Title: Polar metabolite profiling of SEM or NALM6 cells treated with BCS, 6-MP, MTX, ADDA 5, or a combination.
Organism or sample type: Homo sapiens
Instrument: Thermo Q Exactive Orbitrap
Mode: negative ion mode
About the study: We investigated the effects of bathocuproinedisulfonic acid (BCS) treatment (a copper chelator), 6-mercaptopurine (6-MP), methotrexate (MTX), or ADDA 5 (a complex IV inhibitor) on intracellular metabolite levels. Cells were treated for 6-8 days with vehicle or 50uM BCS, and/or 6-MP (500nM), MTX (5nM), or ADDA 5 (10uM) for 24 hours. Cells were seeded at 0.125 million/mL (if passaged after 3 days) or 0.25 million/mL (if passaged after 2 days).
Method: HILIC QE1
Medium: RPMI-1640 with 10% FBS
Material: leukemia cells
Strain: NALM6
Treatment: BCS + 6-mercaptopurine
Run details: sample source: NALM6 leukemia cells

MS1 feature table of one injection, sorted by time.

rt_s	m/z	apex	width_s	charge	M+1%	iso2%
531	162.041	4.3e5	6	-	-	-
531	487.101	4.3e5	12	-	-	-
531	378.066	4.2e5	6	-	-	-
533	115.004	3.3e6	10	-	-	-
533	383.048	2.6e6	5	-	-	-
534	174.017	4.8e6	6	-	-	-
536	85.030	3.8e6	10	-	-	-
536	435.079	2.8e6	5	-	-	-
536	248.969	1.8e6	5	-	-	-
536	318.095	1.5e6	5	1	13	-
536	302.534	1.3e6	5	2	56	-
536	365.084	9.9e5	5	1	20	-
536	85.004	9.3e5	18	-	-	-
536	265.057	8.2e5	10	-	-	-
536	409.099	8.1e5	5	-	-	-
536	197.003	7.8e5	16	-	-	-
536	290.991	7.3e5	5	-	-	-
536	168.013	6.7e5	16	-	-	-
536	123.009	6.7e5	16	-	-	-
536	271.105	6.3e5	11	-	-	-
536	154.981	5.2e5	16	-	-	-
536	179.056	4.5e5	13	-	-	-
537	367.052	4.8e6	5	1	16	-
537	363.034	3.9e6	5	-	-	-
537	426.023	3.1e6	5	-	-	-
537	425.004	2.2e6	3	-	-	-
537	320.063	2.1e6	4	-	-	-
537	413.067	2.0e6	5	-	-	-
537	347.043	1.8e6	3	-	-	-
537	126.020	1.8e6	16	-	-	-
537	277.057	1.8e6	5	-	-	-
537	249.062	1.8e6	4	-	-	-
537	88.988	1.8e6	19	-	-	-
537	339.058	1.7e6	5	1	17	-
537	275.041	1.6e6	4	1	15	-
537	381.045	1.5e6	5	-	-	-
537	88.004	1.4e6	26	-	-	-
537	364.070	1.3e6	4	1	13	67
537	432.081	1.2e6	5	-	-	-
537	458.041	1.2e6	5	-	-	-
537	258.039	1.2e6	4	-	-	-
537	305.052	1.1e6	5	-	-	-
537	586.994	9.1e5	3	-	-	-
537	382.081	7.9e5	5	1	22	-
537	98.025	7.3e5	24	-	-	-
537	407.028	7.2e5	4	-	-	-
537	393.038	7.1e5	3	1	27	-
537	308.982	6.7e5	5	-	-	-
537	166.061	5.9e5	6	-	-	-
537	200.998	5.7e5	19	-	-	-
537	217.036	5.4e5	19	-	-	-
537	465.089	5.2e5	4	-	-	-
537	350.976	5.2e5	5	-	-	-
537	172.025	5.0e5	16	-	-	-
537	116.035	5.0e5	8	-	-	-
537	316.066	5.0e5	5	-	-	-
537	226.036	4.9e5	4	-	-	-
537	346.047	4.9e5	4	-	-	-
537	359.063	4.5e5	4	-	-	-
537	171.030	4.4e5	6	-	-	-
541	257.982	5.7e6	5	1	13	-
541	396.961	3.5e6	5	1	19	-
541	381.982	2.7e6	4	-	-	-
541	347.044	1.9e6	5	1	22	-
541	385.063	1.8e6	8	-	-	-
541	423.040	1.6e6	5	1	24	45
541	341.073	1.5e6	5	1	12	-
541	365.054	1.3e6	5	1	1	-
541	405.030	1.2e6	5	-	-	-
541	407.028	1.2e6	5	-	-	-
541	122.025	1.1e6	19	-	-	-
541	531.988	1.1e6	5	-	-	-
541	343.029	1.1e6	5	1	16	-
541	217.016	1.1e6	8	-	-	-
541	291.084	1.1e6	5	-	-	-
541	281.028	1.0e6	5	1	23	-
541	307.990	9.7e5	6	-	-	-
541	502.981	9.7e5	5	-	-	-
541	613.141	9.6e5	5	1	20	-
541	382.966	9.3e5	5	-	-	-
541	375.038	9.3e5	5	1	19	-
541	305.052	9.1e5	4	-	-	-
541	321.047	8.7e5	5	-	-	-
541	294.084	8.6e5	5	-	-	-
541	599.021	8.2e5	9	1	40	-
541	311.063	7.6e5	5	-	-	-
541	251.018	7.2e5	6	-	-	-
541	276.988	6.8e5	4	-	-	-
541	283.265	6.5e5	4	-	-	-
541	230.067	6.5e5	5	-	-	-
541	520.992	5.2e5	5	-	-	-
541	299.039	4.9e5	6	-	-	-
541	534.960	4.9e5	3	-	-	-
541	335.044	4.8e5	4	-	-	-
541	332.063	4.7e5	3	-	-	-
541	379.030	4.4e5	8	-	-	-
541	602.020	4.4e5	10	1	45	-
541	369.004	4.4e5	4	-	-	-
542	361.040	7.3e5	5	-	-	-
542	343.042	4.3e5	6	-	-	-
